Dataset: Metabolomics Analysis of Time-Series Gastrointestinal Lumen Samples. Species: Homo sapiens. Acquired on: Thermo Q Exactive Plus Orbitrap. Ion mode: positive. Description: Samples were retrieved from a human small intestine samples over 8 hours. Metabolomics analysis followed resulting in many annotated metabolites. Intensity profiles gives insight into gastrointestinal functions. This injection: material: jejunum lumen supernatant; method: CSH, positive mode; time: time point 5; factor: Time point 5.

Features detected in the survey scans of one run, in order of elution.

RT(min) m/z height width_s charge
5.31 807.0720 3.3e5 4 -
5.31 430.3819 2.9e5 4 -
5.31 942.5470 2.7e5 3 -
5.31 769.5585 2.3e5 3 1
5.31 431.3860 1.4e5 3 -
5.31 640.5901 1.3e5 4 -
5.31 836.5440 1.2e5 5 1
5.31 196.3998 1.1e5 4 -
5.32 198.1774 2.3e5 5 -
5.33 130.1618 1.1e5 27 -
5.34 796.5884 6.5e5 5 -
5.34 237.0775 1.1e5 3 -
5.34 141.1391 9.8e4 12 -
5.36 142.0043 3.5e5 13 -
5.36 430.2453 1.4e5 11 -
5.36 797.5913 4.0e5 5 1
5.36 832.5856 2.9e5 4 1
5.36 803.5460 2.5e5 5 -
5.36 472.9038 2.1e5 10 -
5.36 198.1961 1.2e5 5 -
5.36 196.1200 1.0e5 13 -
5.37 318.2416 1.9e5 13 -
5.38 546.4875 1.1e5 4 -
5.39 429.2417 5.3e5 13 -
5.39 288.9231 4.9e5 18 -
5.39 142.9967 2.9e5 70 -
5.39 420.8865 2.6e5 10 -
5.39 220.9351 2.4e5 19 -
5.39 214.1134 1.9e5 6 -
5.39 466.8869 1.3e5 10 -
5.39 158.1909 1.2e5 15 -
5.39 258.1507 1.2e5 8 -
5.39 398.8990 1.2e5 12 -
5.39 217.1056 1.1e5 5 -
5.39 214.1195 1.1e5 4 -
5.39 414.8699 1.0e5 5 -
5.39 158.0352 1.4e5 6 -
5.39 608.8790 1.3e5 9 -
5.40 356.9107 2.3e5 18 -
5.40 196.1619 1.3e5 6 -
5.40 469.3306 1.0e5 3 -
5.41 540.8913 2.1e5 10 -
5.41 591.4408 1.6e5 5 1
5.42 216.9235 3.9e5 12 -
5.42 677.4565 2.3e5 3 1
5.42 294.9400 2.0e5 11 -
5.42 301.1955 2.0e5 28 -
5.42 768.5935 1.6e5 4 -
5.42 396.4216 1.3e5 3 -
5.42 366.3742 1.2e5 6 -
5.42 656.5278 7.4e5 3 1
5.42 586.4854 3.3e5 5 1
5.42 684.5599 2.2e5 3 1
5.42 718.5965 1.9e5 4 -
5.42 614.5170 1.5e5 5 -
5.42 488.8744 1.4e5 8 -
5.42 239.2256 1.4e5 6 -
5.42 215.1058 1.2e5 13 -
5.42 140.0687 1.0e5 5 -
5.43 214.1096 3.5e5 6 -
5.43 605.5530 1.7e5 3 -
5.43 383.3649 1.4e5 6 -
5.43 346.8822 1.3e5 4 -
5.43 211.1943 1.2e5 6 -
5.44 430.9153 4.1e5 12 -
5.44 794.5702 2.3e5 6 -
5.44 225.2100 2.3e5 10 -
5.44 279.2331 1.4e5 3 -
5.45 362.9275 4.4e5 12 -
5.45 214.1165 1.5e5 3 -
5.45 196.2196 1.0e5 15 -
5.46 158.9647 2.0e5 17 -
5.46 424.8982 1.8e5 12 -
5.46 218.9206 1.7e5 9 -
5.46 534.8744 1.6e5 6 -
5.46 138.0919 1.0e5 3 -
5.46 214.1467 6.1e5 7 -
5.46 731.6087 5.9e5 6 1
5.46 352.8989 2.2e5 12 -
5.46 178.1233 1.1e5 7 -
5.47 676.5537 2.9e5 4 1
5.47 278.8945 1.6e5 10 -
5.47 196.2219 1.0e5 28 -
5.48 320.2573 2.9e5 19 -
5.48 336.2521 1.4e5 4 -
5.49 214.0712 3.0e5 22 -
5.50 341.3176 2.0e5 11 -
5.50 214.1129 1.6e5 4 -
5.50 122.0968 1.2e5 5 -
5.50 218.0851 1.1e5 12 -
5.51 464.3751 7.4e5 24 -
5.51 756.5540 6.5e5 5 -
5.51 856.5858 5.8e5 3 1
5.51 863.5034 4.9e5 5 1
5.51 343.3331 3.9e5 5 -
5.51 931.4909 3.1e5 2 1
5.51 656.5279 2.8e5 3 -
5.51 153.1391 1.9e5 23 -
5.51 853.4740 1.7e5 2 -
5.51 225.1968 1.6e5 12 -
